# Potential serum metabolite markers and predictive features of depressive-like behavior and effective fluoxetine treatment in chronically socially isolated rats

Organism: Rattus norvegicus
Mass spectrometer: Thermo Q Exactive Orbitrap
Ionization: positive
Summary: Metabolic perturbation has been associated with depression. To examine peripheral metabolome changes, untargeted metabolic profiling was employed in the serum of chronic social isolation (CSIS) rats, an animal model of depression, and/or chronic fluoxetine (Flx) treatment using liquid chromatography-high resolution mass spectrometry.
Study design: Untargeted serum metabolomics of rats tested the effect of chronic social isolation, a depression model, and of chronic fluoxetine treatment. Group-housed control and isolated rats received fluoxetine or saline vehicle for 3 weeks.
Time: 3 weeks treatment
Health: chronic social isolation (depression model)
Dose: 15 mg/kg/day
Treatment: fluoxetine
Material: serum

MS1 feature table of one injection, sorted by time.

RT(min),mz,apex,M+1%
28.52,96.0573,2.7e4,-
28.57,88.0391,5.6e5,-
28.57,74.0963,5.5e5,-
28.57,238.1037,3.6e4,-
28.57,148.0754,1.8e4,-
28.63,60.0446,1.1e6,-
28.63,90.0548,4.0e5,-
28.63,213.9825,8.3e4,-
28.63,83.0799,5.1e4,-
28.69,110.5216,2.3e4,-
28.69,104.0367,1.9e4,-
28.74,61.0398,1.7e6,2
28.74,83.0577,9.2e5,-
28.74,106.0524,4.1e4,-
28.74,232.9116,1.8e4,-
28.80,102.0660,3.8e5,4
28.80,67.0417,2.2e5,-
28.80,110.0198,1.8e5,-
28.80,83.0520,1.3e5,-
28.80,83.0400,9.1e4,-
28.80,758.5663,3.7e4,-
28.80,130.5332,3.2e4,-
28.80,174.9531,1.9e4,-
28.86,83.0688,1.3e5,-
28.86,83.0763,3.2e4,-
28.91,84.0572,9.3e5,6
28.91,74.0965,4.4e5,-
28.91,101.0708,1.7e5,-
28.91,141.1019,3.5e4,-
28.91,130.0497,2.1e4,-
28.97,144.9819,8.6e5,-
28.97,82.0480,3.1e5,-
28.97,72.0807,1.7e5,-
28.97,83.0678,1.1e5,-
28.97,83.0805,9.8e4,-
28.97,172.9560,5.3e4,-
28.97,83.0746,3.9e4,-
28.97,786.5973,2.6e4,-
28.97,215.9794,2.2e4,-
28.97,62.0368,2.1e4,-
28.97,218.1382,2.0e4,-
28.97,199.9749,1.9e4,-
28.97,282.2782,1.8e4,-
29.02,60.0446,1.3e6,3
29.02,74.0963,5.2e5,-
29.02,145.0492,9.8e4,-
29.02,87.0997,3.7e4,-
29.02,230.9145,2.3e4,-
29.08,127.0388,4.6e4,-
29.08,100.0721,3.9e4,-
29.08,85.0395,1.9e4,-
29.19,342.3358,7.6e5,22
29.19,88.0391,7.0e5,-
29.19,86.0962,5.6e5,-
29.19,366.3357,4.4e5,22
29.19,370.3670,3.4e5,26
29.19,390.3357,2.6e5,33
29.19,368.3516,1.7e5,22
29.19,83.0549,1.0e5,-
29.19,83.0715,5.5e4,-
29.19,356.3515,5.0e4,-
29.19,83.0820,4.7e4,-
29.19,382.3304,3.5e4,-
29.19,810.5974,3.4e4,-
29.19,340.3198,3.2e4,-
29.19,240.1055,2.4e4,-
29.19,414.3351,2.3e4,-
29.19,283.2625,2.2e4,-
29.19,782.5652,2.1e4,-
29.19,174.1485,1.8e4,-
29.25,130.0861,4.2e5,-
29.25,118.1224,1.0e5,-
29.25,83.0722,4.4e4,-
29.25,71.0127,3.9e4,-
29.25,156.0418,3.0e4,-
29.25,83.0875,2.3e4,-
29.54,118.0860,9.9e5,-
29.54,130.0861,4.4e5,-
29.54,83.0683,1.2e5,-
29.54,83.0401,6.7e4,-
29.54,129.1384,3.9e4,-
29.54,133.0631,1.8e4,-
29.59,83.0517,1.5e5,-
29.71,84.0572,7.0e5,-
29.77,60.0446,6.1e5,-
29.77,74.0963,4.0e5,-
29.77,124.0886,2.4e4,-
29.94,108.0680,3.7e5,-
29.94,82.0480,2.7e5,-
30.00,118.0861,8.9e5,-
30.00,72.0807,1.4e5,-
30.00,100.0789,2.4e4,-
30.12,60.0446,4.4e5,-
30.18,130.0861,3.8e5,-
30.24,108.0680,3.9e5,-
30.24,82.0481,2.5e5,-
30.30,60.0446,3.8e5,-
30.53,83.0804,3.6e4,-
30.65,104.1068,1.1e6,-
30.71,100.0789,1.8e4,-
30.77,74.0963,3.0e5,-
30.77,94.0650,2.7e4,-
30.77,133.0629,2.0e4,-
30.88,118.0860,7.7e5,-
30.94,74.0963,4.3e5,-
30.94,108.0680,3.5e5,-
30.94,72.0807,1.5e5,-
31.00,100.0721,3.1e4,-
31.06,64.0159,2.2e5,-
31.06,83.0687,5.7e4,-
31.06,141.1020,1.7e4,-
31.12,118.0860,8.1e5,-
31.12,60.0446,4.2e5,-
31.12,83.0525,5.7e4,-
31.12,100.0723,3.2e4,-
31.12,100.0790,3.0e4,-
31.18,130.0860,4.5e5,-
31.18,83.0806,4.3e4,-
31.18,83.0401,4.1e4,-
31.18,81.0480,2.0e4,-
31.24,133.0632,2.2e4,-
31.30,83.0578,4.1e5,-
31.30,64.0159,2.1e5,-
31.42,74.0964,2.7e5,-
31.42,81.0424,4.3e4,-
31.71,88.0392,5.6e5,-
31.89,61.0399,6.6e5,-
31.89,74.0965,2.2e5,-
32.00,133.0632,2.1e4,-
32.18,64.0159,2.2e5,-
32.24,104.1068,1.2e6,-
32.24,124.0886,1.8e4,-
32.30,130.0861,4.1e5,-
32.30,108.0680,3.3e5,-
32.36,84.0572,3.8e5,-
32.48,61.0398,6.0e5,-
32.48,83.0686,7.2e4,-
32.48,83.0799,3.4e4,-
32.66,82.0480,2.2e5,-
32.66,83.0401,3.5e4,-
32.77,83.0692,5.3e4,-
